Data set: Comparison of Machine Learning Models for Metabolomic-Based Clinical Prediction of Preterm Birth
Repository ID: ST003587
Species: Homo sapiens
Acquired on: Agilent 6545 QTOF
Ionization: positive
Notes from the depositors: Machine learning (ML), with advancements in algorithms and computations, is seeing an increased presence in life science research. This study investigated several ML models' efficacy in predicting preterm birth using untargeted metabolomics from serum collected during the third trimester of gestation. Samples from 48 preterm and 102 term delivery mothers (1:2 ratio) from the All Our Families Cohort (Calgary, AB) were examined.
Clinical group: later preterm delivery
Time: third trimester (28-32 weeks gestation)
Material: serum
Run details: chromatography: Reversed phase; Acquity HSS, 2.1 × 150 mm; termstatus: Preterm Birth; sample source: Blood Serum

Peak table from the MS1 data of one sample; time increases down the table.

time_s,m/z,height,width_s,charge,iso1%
582,855.563,1.0e3,10,-,-
583,604.290,1.4e3,6,1,28
583,627.297,1.4e3,6,-,-
583,287.633,1.3e3,6,2,29
583,200.201,1.1e3,5,-,-
583,575.885,1.1e3,14,2,63
583,600.278,6.5e2,6,-,-
583,287.131,1.9e3,5,1,19
583,548.299,9.3e2,4,2,54
583,619.256,5.2e2,6,-,-
583,610.307,3.3e3,5,1,26
583,801.986,2.4e3,3,2,89
583,558.293,1.4e3,5,1,54
583,289.631,1.2e3,5,-,-
583,798.978,1.1e3,3,2,76
583,546.796,9.4e2,3,2,79
583,303.646,6.6e2,5,-,-
584,288.633,2.4e3,6,2,34
584,550.302,7.7e2,4,2,48
584,810.977,6.3e2,3,2,86
584,551.312,2.8e3,4,2,53
584,813.986,1.7e3,3,2,72
584,578.864,1.1e3,15,-,-
584,563.311,8.0e2,5,2,60
584,825.986,6.4e2,3,2,71
584,806.580,5.2e2,10,-,-
585,811.537,2.3e3,8,1,38
585,560.297,5.8e2,3,2,72
585,300.633,7.9e2,5,-,-
585,634.307,6.1e2,5,-,-
585,628.295,5.8e2,7,-,-
585,299.218,5.6e2,5,-,-
585,453.244,1.9e3,3,1,22
585,299.632,5.5e2,5,-,-
586,557.352,6.0e2,14,-,-
586,299.132,5.3e2,5,-,-
587,219.195,2.0e3,4,-,-
587,236.221,8.3e2,3,-,-
587,417.263,3.5e3,14,2,48
587,339.192,5.7e2,4,-,-
587,327.213,1.8e3,3,1,16
587,414.786,1.4e3,12,2,42
587,553.872,1.3e3,12,2,62
587,233.192,5.9e2,6,-,-
588,140.068,1.5e3,6,-,-
588,291.192,9.7e2,6,-,-
588,326.377,9.7e2,5,-,-
588,149.023,8.7e2,4,-,-
588,307.166,2.6e3,3,1,18
588,325.177,1.3e3,3,1,23
588,528.409,8.3e2,9,-,-
588,411.271,2.3e3,3,1,19
588,255.175,5.3e2,5,-,-
589,454.291,1.0e3,4,1,30
589,534.365,1.4e3,7,-,-
589,319.224,7.6e2,11,-,-
589,556.350,3.1e3,12,2,54
589,352.199,9.8e2,4,-,-
589,347.161,8.4e2,5,-,-
589,471.288,5.3e2,10,-,-
589,250.178,5.2e2,12,-,-
590,395.752,1.4e3,9,-,-
590,767.511,3.1e3,12,-,-
590,279.195,2.2e3,4,1,21
590,437.193,1.2e3,4,1,30
590,202.591,7.6e2,3,-,-
590,762.555,6.4e2,14,1,44
591,391.164,2.1e3,3,1,22
591,532.360,1.1e3,12,-,-
591,738.503,6.3e2,8,-,-
591,392.772,6.6e2,11,-,-
591,315.231,6.1e2,3,-,-
591,768.514,1.0e3,12,-,-
592,395.250,3.6e3,10,1,12
592,737.500,1.8e3,8,-,-
592,263.198,1.5e3,5,-,-
592,531.859,1.8e3,13,1,22
594,501.332,6.2e2,12,2,77
594,339.213,1.1e3,4,-,-
594,513.326,8.5e2,14,-,-
594,673.422,7.9e2,13,2,62
595,373.237,8.3e2,6,-,-
595,509.845,2.3e3,13,2,53
596,317.208,9.5e2,6,-,-
596,218.106,6.9e2,4,-,-
597,315.194,2.0e3,4,1,17
597,421.745,1.1e3,4,2,48
597,337.175,6.3e2,3,-,-
597,177.081,6.0e2,4,-,-
597,339.191,5.8e2,5,-,-
597,197.593,9.6e2,4,-,-
597,490.339,9.4e2,4,-,-
597,651.911,8.4e2,12,-,-
597,648.932,6.1e2,14,2,77
597,484.383,5.5e2,8,-,-
597,274.180,2.6e3,4,1,20
597,332.138,1.3e3,3,-,-
597,619.305,6.9e2,2,-,-
598,400.125,1.9e3,3,-,-
598,349.167,1.2e3,4,2,52
598,368.218,8.9e2,4,-,-
598,568.335,8.0e2,5,1,33
598,195.095,7.4e2,5,-,-
598,350.167,6.6e2,3,-,-
598,332.221,2.5e3,4,1,20
598,718.529,9.3e2,10,-,-
598,221.117,7.3e2,5,-,-
598,165.054,6.6e2,5,-,-
598,349.234,5.5e2,4,-,-
598,185.588,3.0e3,5,2,23
598,489.338,2.9e3,8,-,-
598,393.158,2.8e3,4,1,15
598,194.593,2.8e3,4,2,21
598,249.184,2.6e3,5,1,19
598,206.101,2.3e3,4,2,23
598,161.096,1.9e3,5,-,-
598,546.354,1.9e3,4,1,29
598,670.314,9.7e2,3,1,44
598,408.122,6.8e2,4,-,-
598,203.107,6.2e2,4,-,-
598,321.239,5.9e2,15,-,-
599,215.107,2.8e3,5,2,29
599,328.179,2.4e3,4,2,40
599,269.138,9.2e2,4,-,-
599,209.117,7.4e2,4,-,-
599,370.258,2.4e3,4,1,22
599,297.239,1.0e3,4,-,-
599,359.218,7.0e2,4,-,-
599,115.964,1.7e3,210,-,-
599,651.409,1.3e3,13,1,31
599,237.112,7.0e2,4,-,-
599,363.156,6.4e2,3,-,-
600,570.354,9.1e2,4,1,42
600,157.084,6.1e2,19,-,-
600,488.334,1.4e3,10,-,-
600,305.208,1.1e3,10,-,-
601,400.722,6.7e2,4,2,63
601,629.396,1.8e3,11,2,63
601,491.313,9.1e2,12,-,-
601,319.186,6.2e2,5,-,-
601,269.208,9.8e2,9,-,-
601,626.919,9.8e2,12,2,67
602,476.274,3.5e3,4,1,17
602,487.832,2.7e3,11,-,-
602,539.318,1.5e3,5,-,-
602,479.319,6.4e2,14,2,56
602,246.623,1.0e3,4,-,-
602,674.503,9.6e2,11,-,-
602,498.256,5.4e2,4,-,-
603,427.140,6.1e2,4,-,-
603,89.008,6.0e2,21,-,-
603,327.192,3.0e3,4,1,19
603,604.906,1.4e3,11,2,57
603,261.182,8.0e2,8,-,-
604,466.321,1.2e3,13,-,-
604,607.885,1.5e3,13,-,-
604,457.306,7.5e2,12,-,-
604,505.310,7.4e2,5,-,-
604,339.191,6.9e2,4,-,-
604,377.192,6.7e2,3,-,-
604,429.142,5.7e2,3,-,-
604,329.207,7.1e2,4,-,-
605,465.820,2.4e3,12,1,19
605,279.194,5.2e2,3,-,-
605,468.799,2.4e3,13,2,35
605,607.384,2.3e3,13,-,-
605,202.591,7.3e2,4,-,-
606,467.260,1.4e3,6,-,-
606,603.297,1.4e3,6,1,26
607,586.308,2.8e3,5,1,21
607,765.986,2.3e3,3,2,90
607,297.146,1.9e3,7,2,33
607,298.144,7.7e2,6,-,-
607,762.977,7.6e2,4,2,87
607,608.386,5.8e2,15,-,-
607,580.291,1.3e3,7,-,-
607,534.293,1.1e3,5,-,-
607,913.604,8.6e2,9,1,44
607,522.796,7.2e2,5,2,76
607,526.302,6.3e2,5,-,-
608,268.649,9.6e2,6,-,-
608,295.645,7.2e2,6,-,-
608,296.146,6.0e2,7,-,-
608,525.298,5.3e2,5,-,-
608,524.299,8.8e2,5,2,56
608,576.279,7.6e2,6,-,-
608,445.312,7.5e2,8,-,-
608,790.994,6.7e2,4,2,100
608,276.633,5.4e2,6,-,-
609,540.319,1.2e3,4,2,56
609,586.373,6.8e2,14,-,-
609,98.984,1.5e3,4,-,-
610,267.172,3.9e3,4,1,13
610,292.654,2.2e3,7,2,31
610,312.229,7.7e2,4,-,-
610,870.581,5.6e2,11,-,-
610,585.371,2.7e3,14,-,-
610,583.394,1.1e3,13,-,-
611,140.068,1.5e3,6,-,-
612,582.893,1.4e3,14,-,-
612,585.872,1.5e3,15,-,-
612,663.427,5.3e2,7,-,-
612,443.806,2.3e3,11,2,47
612,869.579,1.2e3,11,-,-
612,435.293,6.1e2,13,-,-
613,630.477,7.5e2,10,-,-
613,369.098,1.4e3,3,1,17
613,564.360,7.7e2,12,-,-
613,636.436,1.2e3,10,-,-
613,392.174,7.1e2,3,-,-
614,343.223,2.5e3,4,1,21
614,544.336,1.7e3,6,1,29
614,552.364,5.8e2,13,2,68
615,319.224,3.0e3,5,1,15
615,563.859,2.3e3,12,-,-
615,475.959,6.1e2,8,-,-
615,523.357,1.1e3,5,-,-
616,563.357,4.0e3,12,-,-
616,280.654,1.1e3,5,-,-
616,561.381,1.1e3,13,2,41
616,345.166,1.5e3,4,1,21
617,560.879,2.0e3,12,-,-
617,826.555,7.3e2,11,-,-
617,680.932,6.4e2,13,-,-
617,677.952,6.0e2,10,2,62
617,287.198,1.2e3,4,-,-
618,204.138,1.2e3,3,-,-
618,424.773,2.3e3,11,2,26
618,825.553,2.0e3,10,-,-
618,539.368,1.5e3,11,-,-
618,461.284,6.3e2,12,3,78
619,421.793,1.7e3,11,-,-
619,680.430,8.9e2,14,-,-
619,413.280,5.2e2,11,-,-
620,530.353,5.9e2,13,-,-
620,347.255,5.4e2,9,-,-
620,422.295,7.8e2,12,-,-
621,538.867,2.1e3,14,-,-
621,297.240,6.4e2,4,-,-
621,480.307,3.0e3,4,1,23
621,502.289,9.4e2,5,-,-
621,198.601,8.9e2,4,2,29
621,592.409,8.3e2,11,-,-
621,166.580,7.1e2,4,-,-
621,656.441,5.6e2,12,-,-
621,259.632,5.4e2,3,-,-
621,178.088,3.3e3,4,2,18
621,542.347,8.5e2,14,-,-
622,591.406,3.4e3,9,-,-
622,438.296,1.7e3,4,1,20
622,393.157,1.6e3,4,-,-
622,224.093,1.2e3,4,-,-
622,291.161,1.1e3,3,2,46
622,460.279,6.7e2,4,-,-
622,399.174,2.5e3,4,1,19
622,328.178,1.6e3,3,2,45
622,416.165,1.2e3,3,-,-
622,795.542,1.0e3,8,1,36
622,333.166,8.0e2,2,-,-
622,354.263,6.1e2,6,-,-
622,586.450,5.9e2,7,-,-
623,347.182,1.0e3,4,-,-
623,409.265,8.9e2,9,2,56
623,221.117,7.9e2,4,-,-
623,333.145,2.6e3,3,1,20
623,249.184,2.1e3,3,-,-
623,658.417,1.3e3,13,2,73
623,655.939,7.4e2,14,-,-
624,516.853,2.7e3,13,-,-
624,548.378,1.4e3,4,1,28
624,531.352,2.0e3,3,1,30
624,365.135,5.6e2,4,-,-
625,285.153,1.1e3,3,2,37
625,434.753,6.1e2,4,-,-
625,513.339,5.5e2,4,-,-
625,402.258,2.8e3,13,2,40
625,517.355,1.4e3,12,2,33
625,776.571,6.2e2,12,-,-
625,576.409,5.9e2,4,-,-
626,263.198,2.5e3,5,1,15
626,782.530,9.9e2,9,-,-
626,489.338,9.4e2,4,-,-
626,247.226,7.3e2,4,-,-
626,341.208,1.4e3,6,1,21
626,445.312,2.3e3,4,1,22
626,281.157,1.9e3,7,-,-
626,508.338,9.5e2,11,-,-
627,781.526,2.7e3,11,-,-
627,104.107,1.6e3,6,-,-
627,633.926,1.0e3,11,-,-
627,291.251,6.3e2,3,-,-
627,289.641,1.2e3,7,2,36
627,636.906,1.1e3,14,-,-
627,140.068,1.1e3,7,-,-
627,533.148,1.0e3,3,-,-
627,308.278,5.8e2,3,-,-
627,399.780,5.3e2,13,-,-
628,290.638,6.1e2,5,-,-
628,606.306,5.2e2,7,-,-
628,636.404,1.8e3,13,1,33
628,634.427,8.1e2,11,-,-
629,480.343,9.9e2,6,1,33
630,476.320,2.1e3,3,1,23
630,459.294,1.4e3,3,1,33
630,249.124,6.6e2,4,-,-
630,294.206,1.9e3,3,1,20
630,504.349,1.5e3,3,1,23
630,221.117,1.5e3,4,-,-
630,315.134,8.5e2,4,-,-
630,482.359,1.1e3,6,-,-
631,498.321,9.2e2,11,-,-
631,280.166,4.0e3,3,-,-
631,258.185,3.3e3,4,1,15
631,494.840,2.6e3,12,1,17
631,614.391,2.6e3,13,-,-
631,611.913,1.3e3,13,2,65
632,346.132,5.6e2,4,-,-
632,614.893,1.5e3,12,-,-
632,495.342,1.4e3,13,-,-
633,738.503,1.0e3,10,-,-
633,547.380,1.7e3,8,-,-
633,732.544,6.1e2,11,-,-
634,615.394,6.9e2,13,-,-
634,486.327,6.6e2,11,-,-
634,737.501,3.4e3,10,-,-
635,321.239,6.8e2,6,-,-
635,495.307,5.3e2,11,-,-
635,380.245,8.8e2,9,2,40
635,537.338,5.6e2,4,-,-
636,592.378,3.0e3,13,-,-
636,289.213,6.7e2,9,-,-
637,480.631,5.8e2,14,-,-
637,331.187,5.3e2,5,-,-
637,317.208,7.2e2,6,-,-
637,401.264,5.9e2,4,-,-
637,493.312,5.3e2,4,1,48
638,593.381,7.1e2,14,-,-
638,361.234,6.2e2,6,-,-
638,449.286,5.1e2,4,-,-
638,589.901,1.6e3,13,-,-
638,399.198,1.1e3,4,-,-
639,472.827,2.6e3,11,2,43
639,236.164,1.5e3,4,-,-
639,178.581,3.8e3,4,2,21
639,399.249,1.6e3,3,1,19
639,299.161,8.5e2,4,-,-
640,262.144,3.4e3,4,1,16
640,161.096,9.6e2,4,-,-
640,296.153,9.5e2,3,2,32
640,199.093,1.8e3,4,-,-
640,927.620,6.0e2,10,-,-
640,592.880,1.8e3,13,-,-
640,464.312,1.2e3,8,1,24
640,590.402,1.0e3,12,-,-
641,283.224,8.8e2,7,-,-
641,117.959,6.8e2,175,-,-
641,91.504,2.5e3,134,-,-
641,571.368,8.6e2,12,-,-
642,687.940,5.6e2,15,-,-
642,568.389,1.1e3,13,2,39
643,570.365,3.4e3,12,2,58
643,693.474,2.6e3,9,1,29
643,687.438,8.3e2,11,-,-
643,688.519,6.5e2,10,-,-
644,567.887,1.7e3,13,-,-
644,371.275,6.4e2,10,-,-
644,89.008,5.2e2,23,-,-
644,450.814,1.8e3,12,1,15
644,327.250,5.9e2,12,-,-
644,453.794,2.0e3,13,-,-
644,503.354,5.7e2,8,-,-
645,883.594,7.5e2,12,1,47
646,451.316,9.1e2,13,-,-
646,397.197,5.7e2,5,-,-
647,663.449,5.7e2,12,-,-
647,567.349,6.7e2,5,-,-
647,465.955,5.2e2,14,-,-
647,665.425,1.0e3,14,2,74
648,335.124,1.1e3,4,-,-
648,548.352,3.7e3,12,1,21
648,662.947,6.1e2,15,-,-
648,367.187,9.5e2,6,-,-
649,545.874,2.0e3,13,2,60
650,548.854,2.1e3,12,-,-
651,409.198,3.5e3,4,1,24
651,649.448,1.6e3,9,-,-
652,431.279,2.9e3,12,2,42
652,438.287,1.3e3,7,2,45
652,508.374,5.6e2,9,-,-
653,428.801,1.2e3,11,2,43
653,643.412,1.4e3,14,-,-
653,402.263,5.3e2,3,-,-
654,314.305,1.9e3,3,1,19
654,311.197,5.5e2,6,-,-
654,269.247,1.4e3,4,1,21
654,839.568,1.1e3,9,1,46
654,650.451,5.5e2,9,-,-
654,640.934,8.5e2,14,2,81
655,495.292,2.3e3,3,1,27
655,341.153,5.6e2,3,-,-
